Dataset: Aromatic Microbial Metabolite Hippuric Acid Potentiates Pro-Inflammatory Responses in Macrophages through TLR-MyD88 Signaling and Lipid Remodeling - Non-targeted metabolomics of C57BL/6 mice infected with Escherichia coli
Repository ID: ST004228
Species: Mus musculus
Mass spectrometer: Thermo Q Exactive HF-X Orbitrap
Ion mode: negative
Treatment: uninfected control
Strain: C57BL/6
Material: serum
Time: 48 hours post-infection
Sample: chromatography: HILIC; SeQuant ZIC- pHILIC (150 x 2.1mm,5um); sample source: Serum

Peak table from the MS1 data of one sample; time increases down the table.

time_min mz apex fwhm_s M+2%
11.14 85.0294 3.6e6 7 -
11.14 422.9036 9.6e5 10 -
11.14 147.0298 6.9e5 12 -
11.14 406.8404 6.8e5 12 -
11.14 424.8993 4.2e5 10 -
11.14 248.8870 3.8e5 142 -
11.14 132.9690 3.2e5 10 -
11.14 758.7693 2.5e5 7 -
11.14 388.9530 2.2e5 7 -
11.14 174.2847 2.1e5 37 -
11.14 190.2533 2.0e5 9 -
11.14 584.8003 1.9e5 4 -
11.16 98.9558 3.1e6 3 -
11.16 246.9394 2.4e6 10 38
11.16 87.0087 1.3e6 8 -
11.16 90.9335 5.2e5 10 -
11.16 230.9997 4.6e5 9 -
11.16 98.9667 4.6e5 27 -
11.16 160.9389 4.0e5 8 -
11.16 202.9496 3.6e5 12 -
11.16 90.9713 3.2e5 50 -
11.16 394.8373 2.9e5 72 -
11.16 236.9348 2.5e5 13 -
11.18 94.9903 2.6e6 8 -
11.18 131.9712 7.2e5 10 -
11.18 212.9891 7.1e5 8 -
11.18 234.9394 7.0e5 9 -
11.18 95.0062 5.6e5 9 -
11.18 106.9284 4.6e5 10 -
11.18 156.9424 3.4e5 17 -
11.18 89.9257 3.1e5 8 -
11.18 328.8438 2.6e5 10 -
11.18 158.9253 2.5e5 19 -
11.18 174.9663 2.3e5 27 -
11.18 91.9211 2.2e5 9 -
11.18 191.7908 2.2e5 9 -
11.18 520.8712 1.9e5 9 -
11.20 264.9425 7.5e5 9 -
11.20 166.9750 5.5e5 8 -
11.20 191.0130 4.8e5 15 -
11.20 624.8527 4.7e5 12 -
11.20 217.0160 3.4e5 11 -
11.22 294.9933 3.1e5 13 -
11.22 392.8610 2.4e5 7 -
11.22 504.8081 2.2e5 11 -
11.22 346.9022 2.2e5 8 -
11.24 78.9590 3.9e6 6 -
11.24 79.9574 5.4e5 10 -
11.24 344.9068 4.8e5 9 -
11.24 118.9419 2.4e5 9 -
11.24 198.9191 2.2e5 11 -
11.26 448.8883 2.2e6 13 -
11.26 176.9168 1.5e6 11 -
11.26 195.9267 1.5e6 12 -
11.26 97.9593 1.5e6 9 -
11.26 216.9094 5.1e5 8 -
11.26 174.9754 4.6e5 12 -
11.26 294.9060 3.8e5 13 -
11.26 106.9646 3.6e5 39 -
11.26 370.8914 3.3e5 10 -
11.26 294.8933 3.1e5 11 -
11.26 68.2319 2.5e5 12 -
11.26 426.8110 2.4e5 7 -
11.26 198.9274 2.1e5 9 -
11.27 121.0294 2.0e6 36 -
11.27 174.9601 1.1e6 21 -
11.27 196.8852 5.6e5 12 -
11.27 470.8697 2.1e5 16 -
11.27 97.2386 1.9e5 8 -
11.29 194.9223 8.9e5 7 -
11.29 194.9232 7.4e5 7 -
11.29 470.8575 2.6e5 11 -
11.31 143.1077 2.3e6 46 -
11.31 174.9525 1.5e6 24 -
11.31 151.0400 2.9e5 280 -
11.33 174.9382 5.2e5 6 -
11.33 138.9354 1.9e5 39 -
11.35 157.1233 2.0e6 30 -
11.35 314.8804 3.7e5 15 -
11.37 158.9503 4.3e5 104 -
11.41 249.8848 3.3e5 51 -
11.42 78.9590 3.7e6 17 -
11.42 121.0294 1.9e6 4 -
11.44 143.1077 2.5e6 4 -
11.44 115.0763 1.7e6 4 -
11.44 174.9611 1.3e6 83 -
11.44 80.9651 2.3e5 27 -
11.46 166.0511 2.3e5 314 -
11.48 96.9695 2.6e6 17 -
11.48 174.9524 1.2e6 29 -
11.48 154.9656 8.7e5 22 -
11.48 790.8325 2.5e5 38 -
11.48 801.8225 1.8e5 7 -
11.50 115.0763 1.8e6 11 -
11.50 87.0451 1.2e6 51 -
11.50 702.8500 9.1e5 76 -
11.50 174.9755 4.6e5 16 -
11.50 115.0400 3.5e5 289 -
11.52 84.0091 3.9e6 28 -
11.52 138.0196 3.1e6 13 -
11.52 91.0220 3.1e6 13 -
11.52 174.9524 1.3e6 18 -
11.52 902.7594 2.9e5 33 -
11.52 205.0353 2.7e5 9 -
11.52 174.9398 2.6e5 9 -
11.54 143.1076 2.3e6 7 -
11.54 101.0607 1.6e6 13 -
11.55 78.9589 3.1e6 7 -
11.57 111.0087 2.3e6 21 -
11.57 157.1233 2.1e6 23 -
11.57 261.0075 3.4e5 11 -
11.59 138.0196 3.1e6 26 -
11.59 726.7956 2.5e6 83 -
11.59 174.9526 1.3e6 41 -
11.59 436.9717 1.9e5 9 -
11.61 96.9696 2.4e6 27 -
11.61 87.0451 1.2e6 16 -
11.63 878.8147 3.6e5 42 -
11.63 534.8709 3.6e5 102 -
11.63 612.7588 3.2e5 15 37
11.63 185.1547 2.9e5 285 -
11.65 192.0231 3.3e6 6 -
11.65 78.9590 3.1e6 12 -
11.65 121.0294 2.0e6 16 -
11.65 305.8756 2.0e5 23 -
11.67 173.0093 1.6e6 5 -
11.67 73.0295 8.6e5 152 -
11.67 156.9496 2.4e5 17 -
11.70 200.9531 5.3e5 64 -
11.72 117.0192 5.4e5 21 -
11.72 154.9987 3.4e5 8 -
11.72 147.0298 3.3e5 19 -
11.72 344.8194 1.9e5 18 -
11.74 386.0336 2.6e6 10 9
11.74 192.5129 3.2e5 7 -
11.76 191.0266 1.9e5 15 -
11.78 174.9620 7.1e5 7 -
11.80 548.8547 6.0e5 160 -
11.80 174.9755 3.5e5 15 -
11.80 343.3218 2.5e5 18 -
11.82 344.3196 9.7e5 21 -
11.82 326.8455 5.2e5 21 -
11.84 176.9607 1.5e6 7 -
11.84 351.9242 7.5e5 125 -
11.84 343.8211 3.0e5 25 -
11.86 246.9918 5.0e5 11 -
11.86 528.8894 2.6e5 93 -
11.86 350.9323 1.9e5 11 -
11.87 101.0607 1.7e6 16 -
11.87 626.8404 1.9e5 52 -
11.91 78.9590 2.9e6 17 -
11.91 113.0244 2.7e5 276 -
11.91 357.9102 2.2e5 126 -
11.91 161.8940 2.1e5 17 -
11.91 158.8930 2.0e5 15 -
11.93 84.0091 3.7e6 21 -
11.93 476.7997 2.1e5 16 -
11.93 80.9651 2.1e5 26 -
11.95 160.8927 3.7e5 15 -
11.95 164.8954 2.7e5 15 -
11.95 475.8009 1.9e5 12 -
11.97 143.1077 2.2e6 9 -
11.97 174.9525 1.1e6 45 -
11.97 162.8934 5.9e5 14 -
11.97 159.8938 3.7e5 14 -
11.97 156.8948 3.1e5 12 -
11.97 478.8007 2.8e5 14 -
11.99 138.0196 3.1e6 5 -
11.99 101.0607 1.6e6 18 -
11.99 116.9285 1.3e6 27 -
11.99 725.8139 2.0e5 43 -
11.99 80.9651 2.0e5 11 -
12.01 352.9250 7.6e5 129 -
12.01 87.7312 3.0e5 132 -
12.01 350.9328 2.3e5 14 -
12.02 174.9708 2.1e5 7 -
12.04 121.0294 1.8e6 18 -
12.04 174.9384 3.1e5 24 -
12.04 448.8979 2.3e5 82 -
12.04 350.9321 2.2e5 19 -
12.12 329.0121 3.4e5 9 -
12.14 143.1077 2.1e6 7 -
12.14 87.7321 2.3e5 115 -
12.14 350.9082 2.1e5 15 -
12.16 89.0244 9.0e5 70 -
12.16 550.8312 8.9e5 125 -
12.16 174.9754 3.2e5 15 -
12.18 138.0196 3.0e6 12 -
12.18 156.9422 2.3e5 11 -
12.19 86.9747 3.7e6 7 -
12.19 166.0543 9.5e5 211 -
12.21 115.0764 1.7e6 41 -
12.21 358.9067 8.3e5 157 -
12.21 327.8397 3.8e5 41 -
12.21 174.9387 3.0e5 18 -
12.23 87.0451 1.2e6 7 -
12.25 813.7961 2.1e5 42 -
12.27 80.9651 2.0e5 19 -
12.29 157.1233 2.1e6 7 -
12.29 96.9697 1.9e6 18 -
